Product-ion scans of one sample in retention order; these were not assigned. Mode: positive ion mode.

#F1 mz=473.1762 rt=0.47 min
m/z 59.063 | ab 8
m/z 87.056 | ab 1
m/z 87.089 | ab 1
m/z 105.071 | ab 1
m/z 119.047 | ab 1
m/z 123.040 | ab 1
m/z 137.035 | ab 1
m/z 153.037 | ab 1
m/z 180.049 | ab 2
m/z 193.080 | ab 1
m/z 213.048 | ab 1
m/z 253.085 | ab 1
m/z 283.093 | ab 5
m/z 283.106 | ab 1
m/z 326.111 | ab 1
m/z 328.148 | ab 1
m/z 343.118 | ab 11
m/z 391.126 | ab 2
m/z 391.185 | ab 2
m/z 391.228 | ab 1
m/z 456.300 | ab 1
m/z 473.177 | ab 100

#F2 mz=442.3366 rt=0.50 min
m/z 57.038 | ab 1
m/z 59.052 | ab 9
m/z 88.114 | ab 2
m/z 115.076 | ab 2
m/z 117.091 | ab 8
m/z 119.049 | ab 1
m/z 175.132 | ab 11
m/z 193.140 | ab 1
m/z 231.162 | ab 1
m/z 233.174 | ab 8
m/z 251.186 | ab 2
m/z 291.219 | ab 2
m/z 309.223 | ab 1
m/z 349.260 | ab 1
m/z 367.270 | ab 2
m/z 382.184 | ab 1
m/z 385.153 | ab 1
m/z 389.196 | ab 2
m/z 407.255 | ab 2
m/z 425.232 | ab 2
m/z 425.306 | ab 84
m/z 442.334 | ab 100

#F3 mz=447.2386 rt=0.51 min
m/z 59.064 | ab 17
m/z 60.066 | ab 4
m/z 60.084 | ab 1
m/z 105.072 | ab 2
m/z 106.073 | ab 1
m/z 121.062 | ab 1
m/z 140.145 | ab 1
m/z 370.173 | ab 1
m/z 387.171 | ab 1
m/z 387.191 | ab 1
m/z 387.240 | ab 1
m/z 388.183 | ab 6
m/z 430.116 | ab 1
m/z 430.187 | ab 5
m/z 447.243 | ab 100

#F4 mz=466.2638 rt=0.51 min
m/z 57.040 | ab 3
m/z 59.053 | ab 2
m/z 88.116 | ab 5
m/z 111.079 | ab 2
m/z 113.059 | ab 5
m/z 121.104 | ab 2
m/z 123.086 | ab 2
m/z 127.072 | ab 2
m/z 157.081 | ab 2
m/z 201.088 | ab 3
m/z 239.129 | ab 2
m/z 240.194 | ab 2
m/z 393.085 | ab 11
m/z 405.969 | ab 1
m/z 431.217 | ab 12
m/z 449.144 | ab 3
m/z 449.176 | ab 2
m/z 449.210 | ab 2
m/z 449.249 | ab 9
m/z 449.289 | ab 5
m/z 449.372 | ab 2
m/z 466.263 | ab 100

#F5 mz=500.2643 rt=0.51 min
m/z 59.052 | ab 9
m/z 88.113 | ab 3
m/z 105.071 | ab 20
m/z 111.044 | ab 2
m/z 114.091 | ab 4
m/z 114.104 | ab 3
m/z 117.089 | ab 10
m/z 121.064 | ab 14
m/z 147.065 | ab 3
m/z 175.132 | ab 13
m/z 233.173 | ab 11
m/z 267.122 | ab 9
m/z 281.098 | ab 5
m/z 291.215 | ab 6
m/z 309.228 | ab 4
m/z 369.162 | ab 4
m/z 387.179 | ab 100
m/z 440.103 | ab 3
m/z 483.245 | ab 3
m/z 483.299 | ab 5
m/z 483.350 | ab 65
m/z 500.263 | ab 89

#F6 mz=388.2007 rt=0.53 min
m/z 69.036 | ab 3
m/z 77.041 | ab 2
m/z 79.056 | ab 2
m/z 88.113 | ab 3
m/z 93.072 | ab 2
m/z 103.055 | ab 1
m/z 105.071 | ab 100
m/z 106.074 | ab 55
m/z 119.047 | ab 2
m/z 120.051 | ab 2
m/z 121.065 | ab 12
m/z 122.069 | ab 6
m/z 129.055 | ab 4
m/z 147.065 | ab 3
m/z 266.110 | ab 2
m/z 267.122 | ab 3
m/z 268.126 | ab 5
m/z 281.099 | ab 2
m/z 282.105 | ab 4
m/z 370.175 | ab 5
m/z 371.210 | ab 3
m/z 371.317 | ab 4

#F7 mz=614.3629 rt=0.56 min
m/z 105.071 | ab 14
m/z 121.067 | ab 9
m/z 129.056 | ab 2
m/z 133.098 | ab 2
m/z 147.065 | ab 3
m/z 175.148 | ab 6
m/z 193.156 | ab 4
m/z 211.170 | ab 6
m/z 228.127 | ab 2
m/z 228.195 | ab 100
m/z 228.219 | ab 4
m/z 263.092 | ab 2
m/z 267.125 | ab 11
m/z 281.097 | ab 2
m/z 369.168 | ab 2
m/z 387.180 | ab 74
m/z 409.164 | ab 2
m/z 410.161 | ab 2
m/z 597.251 | ab 2
m/z 597.331 | ab 2
m/z 597.362 | ab 4
m/z 614.368 | ab 83

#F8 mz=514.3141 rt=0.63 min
m/z 83.087 | ab 1
m/z 100.113 | ab 16
m/z 119.086 | ab 6
m/z 135.080 | ab 1
m/z 281.136 | ab 1
m/z 415.210 | ab 13
m/z 512.671 | ab 1
m/z 514.315 | ab 100

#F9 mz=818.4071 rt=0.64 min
m/z 105.071 | ab 2
m/z 119.085 | ab 9
m/z 135.080 | ab 2
m/z 267.121 | ab 1
m/z 281.137 | ab 4
m/z 387.179 | ab 30
m/z 397.198 | ab 2
m/z 404.206 | ab 17
m/z 415.210 | ab 100
m/z 432.237 | ab 55
m/z 818.407 | ab 38

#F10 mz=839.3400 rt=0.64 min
m/z 425.136 | ab 31
m/z 437.196 | ab 1
m/z 453.167 | ab 100
m/z 839.339 | ab 21

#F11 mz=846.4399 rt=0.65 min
m/z 119.086 | ab 9
m/z 135.080 | ab 2
m/z 281.138 | ab 5
m/z 295.119 | ab 1
m/z 397.202 | ab 2
m/z 415.212 | ab 100
m/z 432.238 | ab 52
m/z 846.442 | ab 37

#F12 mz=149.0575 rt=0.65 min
m/z 51.028 | ab 4
m/z 51.034 | ab 1
m/z 61.036 | ab 1
m/z 65.040 | ab 4
m/z 73.067 | ab 1
m/z 77.040 | ab 40
m/z 77.061 | ab 1
m/z 93.035 | ab 3
m/z 105.033 | ab 59
m/z 105.056 | ab 1
m/z 121.027 | ab 5
m/z 149.059 | ab 100

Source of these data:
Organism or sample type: Homo sapiens
Study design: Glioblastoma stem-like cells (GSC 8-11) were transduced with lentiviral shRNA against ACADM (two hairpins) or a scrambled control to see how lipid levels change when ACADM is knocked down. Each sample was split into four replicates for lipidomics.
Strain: GSC 8-11
Material: cultured cells
Genotype: ACADM knockdown (shACADM6)
Study: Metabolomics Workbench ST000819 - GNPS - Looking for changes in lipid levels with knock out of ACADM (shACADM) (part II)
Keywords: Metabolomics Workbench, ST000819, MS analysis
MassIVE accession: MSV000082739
